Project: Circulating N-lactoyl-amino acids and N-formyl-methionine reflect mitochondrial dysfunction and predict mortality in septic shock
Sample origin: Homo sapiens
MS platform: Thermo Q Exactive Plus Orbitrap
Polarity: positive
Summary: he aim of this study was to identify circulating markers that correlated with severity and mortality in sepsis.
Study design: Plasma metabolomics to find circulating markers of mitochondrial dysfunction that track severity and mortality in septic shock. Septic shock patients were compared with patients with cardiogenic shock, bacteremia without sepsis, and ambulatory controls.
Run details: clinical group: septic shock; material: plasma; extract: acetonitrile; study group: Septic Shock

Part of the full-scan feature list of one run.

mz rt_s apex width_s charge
630.420 221 1.8e5 8 -
383.331 221 1.7e5 7 -
170.045 221 1.6e5 6 -
319.165 221 1.6e5 7 -
378.109 221 1.5e5 12 -
79.006 221 1.2e5 5 -
603.065 221 1.1e5 10 -
432.310 221 1.0e5 7 -
873.074 221 9.7e4 13 -
158.081 221 9.0e4 23 -
148.043 221 8.6e4 7 -
341.044 221 7.1e4 18 -
656.068 221 6.7e4 20 -
261.090 221 5.6e4 7 -
71.060 221 5.2e4 30 -
448.050 223 1.0e6 18 -
266.116 223 1.0e6 7 -
391.053 223 8.6e5 19 -
719.057 223 7.4e5 20 1
179.040 223 7.3e5 19 -
285.047 223 7.3e5 20 -
497.059 223 7.2e5 12 -
171.076 223 6.5e5 6 -
501.053 223 6.4e5 12 -
304.129 223 5.3e5 5 -
283.050 223 4.5e5 19 -
287.044 223 4.5e5 19 -
219.113 223 4.5e5 5 -
323.171 223 4.4e5 19 -
101.071 223 4.3e5 7 -
395.047 223 4.1e5 20 -
389.056 223 3.6e5 20 -
127.050 223 2.7e5 13 -
88.087 223 2.6e5 5 -
651.338 223 2.5e5 7 1
495.062 223 2.4e5 12 -
378.176 223 2.2e5 13 -
344.041 223 2.0e5 19 -
551.061 223 2.0e5 18 -
605.061 223 1.9e5 10 -
412.305 223 1.8e5 6 -
292.158 223 1.8e5 10 -
553.058 223 1.7e5 23 -
660.063 223 1.6e5 12 -
658.065 223 1.6e5 12 -
607.058 223 1.5e5 13 -
79.228 223 1.5e5 6 -
232.043 223 1.5e5 26 -
145.032 223 1.5e5 13 -
192.065 223 1.4e5 6 -
79.450 223 1.3e5 13 -
111.044 223 1.3e5 12 -
649.323 223 1.3e5 8 -
445.054 223 1.2e5 10 -
505.047 223 1.2e5 8 -
452.044 223 1.2e5 13 -
319.128 223 1.1e5 4 -
447.050 223 1.1e5 12 -
874.073 223 1.0e5 18 -
209.103 223 1.0e5 9 -
249.076 223 9.9e4 5 -
95.013 223 9.6e4 6 -
609.056 223 8.8e4 12 -
120.081 223 7.3e4 9 -
449.337 223 7.0e4 5 -
79.672 223 6.6e4 18 -
611.053 223 6.0e4 8 -
95.060 223 5.8e4 34 -
365.320 223 5.6e4 5 -
259.173 223 5.5e4 18 -
302.123 224 9.7e5 7 1
188.128 224 7.9e5 6 1
114.055 224 5.6e5 13 -
144.065 224 4.9e5 18 1
126.022 224 3.3e5 7 -
217.107 224 2.5e5 6 -
208.043 224 2.5e5 5 -
370.063 224 2.2e5 11 -
301.118 224 2.2e5 16 -
76.039 224 2.2e5 14 -
166.086 224 2.0e5 8 -
183.068 224 1.9e5 11 -
271.074 224 1.8e5 6 -
500.285 224 1.7e5 5 -
388.074 224 1.6e5 7 -
146.081 224 1.6e5 7 -
224.091 224 1.6e5 5 -
153.041 224 1.5e5 11 -
98.060 224 1.5e5 18 -
452.191 224 1.4e5 7 -
132.065 224 1.4e5 16 -
168.032 224 1.3e5 8 -
167.107 224 1.3e5 8 -
198.043 224 1.1e5 7 -
144.982 224 1.1e5 55 -
295.075 224 1.1e5 5 -
173.081 224 1.0e5 7 -
194.066 224 1.0e5 6 -
140.016 224 1.0e5 5 -
337.175 224 9.7e4 8 -
126.012 224 9.1e4 5 -
195.069 224 9.1e4 18 -
139.075 224 8.8e4 7 -
157.086 224 8.3e4 9 -
119.085 224 7.6e4 34 -
154.050 224 6.6e4 16 -
185.117 224 6.2e4 8 -
141.018 224 6.2e4 11 -
200.080 224 5.8e4 9 -
810.024 224 5.7e4 8 -
185.128 224 5.6e4 24 -
169.086 224 5.5e4 9 -
137.060 224 5.4e4 24 -
170.117 225 6.8e5 6 -
155.056 225 6.2e5 6 -
259.050 225 5.9e5 5 -
123.055 225 4.6e5 12 -
236.095 225 4.3e5 5 -
204.087 225 4.1e5 7 -
174.076 225 3.8e5 6 -
206.085 225 3.5e5 5 -
86.060 225 2.8e5 7 -
190.107 225 2.5e5 8 -
194.081 225 2.3e5 5 -
157.061 225 2.3e5 7 -
186.076 225 2.3e5 7 -
160.097 225 2.0e5 7 -
142.123 225 1.8e5 6 -
172.097 225 1.7e5 7 -
113.060 225 1.5e5 7 -
222.097 225 1.1e5 5 -
232.118 225 9.8e4 8 -
218.085 225 9.6e4 5 -
307.165 225 9.3e4 6 -
153.091 225 8.9e4 7 -
170.057 225 8.6e4 6 -
120.011 225 8.5e4 29 -
164.037 225 8.4e4 7 -
151.039 225 8.3e4 5 -
204.123 225 8.2e4 8 -
125.096 225 8.0e4 6 -
135.080 225 7.8e4 18 -
127.075 225 7.7e4 14 -
168.102 225 7.4e4 12 -
214.107 225 7.0e4 8 -
97.065 225 6.9e4 21 -
146.980 225 5.5e4 25 -
81.070 225 4.9e4 25 -
125.071 226 5.4e5 13 -
170.970 226 5.2e5 7 -
445.595 226 4.5e5 9 2
224.059 226 3.2e5 5 -
187.071 226 2.6e5 7 -
141.066 226 2.2e5 13 -
97.076 226 1.9e5 8 -
282.133 226 1.5e5 9 -
108.081 226 1.4e5 11 -
126.055 226 1.3e5 11 -
315.232 226 1.2e5 7 -
394.172 226 1.1e5 7 -
184.097 226 1.0e5 17 -
107.086 226 9.8e4 10 -
100.039 226 7.5e4 48 -
303.134 226 7.5e4 6 -
190.144 226 7.4e4 11 -
229.097 226 6.6e4 5 -
262.111 226 6.5e4 6 -
206.102 226 6.3e4 6 -
186.944 226 6.0e4 6 -
109.101 226 4.8e4 34 -
139.087 226 4.6e4 20 -
131.081 226 4.6e4 16 -
165.091 226 4.6e4 24 -
175.071 227 1.0e6 7 1
254.220 227 2.8e5 7 -
269.190 227 2.7e5 6 -
252.125 227 2.6e5 6 -
287.200 227 2.5e5 5 -
454.316 227 2.3e5 6 -
364.196 227 2.2e5 6 -
288.134 227 2.1e5 6 -
139.050 227 2.0e5 10 -
230.102 227 1.8e5 7 -
102.066 227 1.7e5 8 -
229.155 227 1.7e5 6 -
187.096 227 1.1e5 8 -
237.148 227 1.1e5 6 -
202.028 227 1.0e5 6 -
393.223 227 8.1e4 8 -
131.058 227 8.1e4 8 -
122.024 227 7.1e4 7 -
305.149 227 6.3e4 7 -
371.138 227 6.1e4 10 -
219.138 227 6.0e4 7 -
178.050 227 5.6e4 7 -
210.076 227 5.1e4 7 -
140.082 227 4.9e4 15 -
286.139 228 2.4e5 7 -
85.028 228 2.4e5 10 -
269.059 228 1.6e5 11 -
514.264 228 1.5e5 6 -
135.117 228 1.3e5 7 -
153.127 228 1.2e5 7 -
347.170 228 9.9e4 5 -
318.118 228 9.2e4 11 -
184.060 228 9.1e4 5 -
311.149 228 8.6e4 5 -
153.029 228 7.2e4 5 -
227.039 228 6.1e4 7 -
235.098 228 6.0e4 6 -
128.071 230 1.0e6 9 1
186.112 230 8.1e5 12 1
120.044 230 5.7e5 5 -
244.065 230 4.0e5 9 -
138.055 230 2.2e5 10 -
253.109 230 2.2e5 6 -
150.112 230 1.8e5 5 -
374.109 230 1.7e5 5 -
270.135 230 1.7e5 6 -
221.092 230 1.2e5 7 -
450.175 230 1.1e5 7 -
132.102 230 9.9e4 10 -
205.064 230 9.7e4 12 -
243.069 230 9.2e4 7 -
154.086 230 6.6e4 28 -
274.118 231 6.1e5 6 -
302.196 231 2.8e5 9 1
299.139 231 2.0e5 18 1
229.118 231 2.0e5 7 -
100.022 231 1.6e5 6 -
347.221 231 1.1e5 5 -
231.134 231 1.0e5 5 -
148.023 231 9.7e4 6 -
484.244 231 9.1e4 7 -
112.039 231 7.7e4 8 -
251.128 231 7.0e4 12 -
225.087 231 6.7e4 5 -
185.056 231 6.3e4 12 -
475.171 231 5.6e4 16 -
272.070 231 5.1e4 6 -
266.139 232 7.1e5 7 1
146.118 232 7.0e5 7 1
118.065 232 6.1e5 6 -
528.316 232 4.4e5 6 1
269.138 232 3.8e5 6 -
144.044 232 3.7e5 5 -
100.112 232 3.1e5 28 -
355.113 232 2.3e5 6 -
338.087 232 1.6e5 5 -
228.098 232 1.5e5 7 -
217.097 232 1.4e5 6 1
269.088 232 1.3e5 6 -
347.185 232 1.2e5 5 -
143.107 232 1.1e5 6 -
264.053 232 1.0e5 9 -
211.070 232 8.5e4 15 -
95.086 232 7.3e4 22 -
209.117 232 6.5e4 10 -
309.133 232 5.6e4 5 -
180.087 232 5.0e4 11 -
300.057 233 9.2e5 6 1
80.948 233 5.8e5 15 -
346.064 233 4.8e5 6 -
298.114 233 4.7e5 7 -
360.069 233 4.2e5 6 -
166.072 233 3.7e5 13 -
98.071 233 3.0e5 22 -
544.311 233 2.9e5 6 1
332.140 233 2.3e5 30 1
99.055 233 2.3e5 52 -
179.037 233 2.3e5 9 -
173.128 233 2.2e5 14 -
82.945 233 2.1e5 15 -
535.288 233 1.8e5 5 -
337.142 233 1.7e5 13 -
533.272 233 1.7e5 5 -
249.021 233 1.6e5 9 -
251.075 233 1.5e5 10 -
310.165 233 1.4e5 6 -
225.061 233 1.3e5 5 -
148.097 233 1.1e5 6 -
156.077 233 9.9e4 11 -
142.061 233 9.6e4 10 -
322.039 233 9.2e4 5 -
240.098 233 8.8e4 12 -
413.069 233 8.4e4 23 -
408.179 233 8.3e4 10 -
288.119 233 8.3e4 6 -
186.087 233 8.1e4 6 -
114.063 233 8.1e4 10 -
288.092 233 8.1e4 6 -
99.092 233 8.1e4 9 -
179.041 233 7.4e4 9 -
155.070 233 7.0e4 34 -
201.051 233 6.9e4 12 -
172.133 233 6.5e4 10 -
321.181 233 6.3e4 10 -
250.079 233 6.1e4 7 -
196.865 233 5.8e4 12 -
131.070 233 5.7e4 9 -
343.006 233 5.7e4 12 -
376.043 233 5.4e4 5 -
244.118 233 5.1e4 13 -
112.896 233 5.0e4 11 -
552.162 233 4.9e4 6 -
826.021 233 4.7e4 9 -
129.102 233 4.7e4 11 -
248.078 233 4.5e4 9 -
430.316 235 8.4e5 5 1
162.076 235 4.4e5 5 -
189.087 235 3.3e5 11 -
197.102 235 3.2e5 6 -
170.081 235 3.2e5 8 -
207.138 235 2.1e5 6 -
96.922 235 1.8e5 14 -
245.096 235 1.7e5 5 -
128.933 235 1.3e5 14 -
106.065 235 1.1e5 6 -
173.165 235 1.1e5 10 -
549.267 235 1.0e5 6 -
89.035 235 8.6e4 14 -
781.995 235 8.5e4 5 -
401.180 235 8.2e4 5 -
293.047 235 7.9e4 8 -
812.041 235 7.6e4 7 -
274.165 235 7.6e4 6 -
179.092 235 7.2e4 9 -
129.055 235 7.0e4 5 -
630.384 235 6.3e4 5 -
203.081 235 6.1e4 10 -
376.269 235 6.1e4 8 -
125.060 235 5.4e4 11 -
198.862 235 5.0e4 12 -
98.919 235 5.0e4 12 -
291.068 235 4.9e4 9 -
263.103 236 8.8e5 6 1
155.045 236 6.3e5 6 -
172.072 236 4.4e5 6 -
237.087 236 2.9e5 5 -
85.040 236 2.1e5 9 -
194.054 236 1.9e5 6 -
291.118 236 1.3e5 8 -
159.076 236 1.2e5 8 -
132.044 236 7.3e4 6 -
145.032 236 6.8e4 6 -
207.076 236 5.5e4 5 -
113.035 236 5.4e4 5 -
153.055 236 4.6e4 8 -
281.113 237 6.2e5 6 -
152.071 237 5.8e5 6 1
287.100 237 4.7e5 16 1
285.084 237 2.5e5 6 -
182.081 237 2.4e5 10 -
134.027 237 2.2e5 8 -
300.180 237 1.3e5 9 -
88.022 237 8.2e4 9 -
323.074 237 8.2e4 9 -
386.058 237 7.5e4 5 -
125.090 237 6.9e4 52 -
326.196 237 5.5e4 6 -
323.160 237 5.3e4 8 -
189.073 238 8.9e5 9 -
174.112 238 7.4e5 5 1
461.906 238 7.4e5 6 1
183.069 238 3.7e5 9 -
754.948 238 3.4e5 5 1
303.095 238 2.5e5 5 -
313.100 238 2.3e5 8 -
270.170 238 2.0e5 8 -
275.106 238 1.9e5 10 -
238.071 238 1.9e5 6 -
501.263 238 1.1e5 6 -
776.930 238 9.9e4 6 -
196.094 238 9.7e4 5 -
328.102 238 9.3e4 6 -
208.118 238 8.3e4 8 -
416.593 238 8.2e4 6 -
138.091 238 5.5e4 27 -
214.138 238 4.5e4 5 -
158.027 240 4.1e5 6 -
195.088 240 2.1e5 8 -
297.088 240 1.4e5 6 -
205.051 240 1.3e5 6 -
158.118 240 1.2e5 8 -
136.048 240 9.8e4 11 -
325.176 240 7.1e4 8 -
160.133 240 6.6e4 11 -
308.056 240 6.1e4 5 -
227.139 240 4.6e4 6 -
75.055 241 1.5e5 47 -
73.076 241 1.1e5 7 -
276.975 241 1.1e5 5 -
403.085 241 1.1e5 5 -
542.290 241 9.5e4 7 -
199.108 241 5.3e4 15 -
212.103 241 4.7e4 5 -
244.154 242 9.7e5 9 1
428.300 242 4.8e5 6 1
157.047 242 4.6e5 5 -
176.037 242 3.3e5 7 -
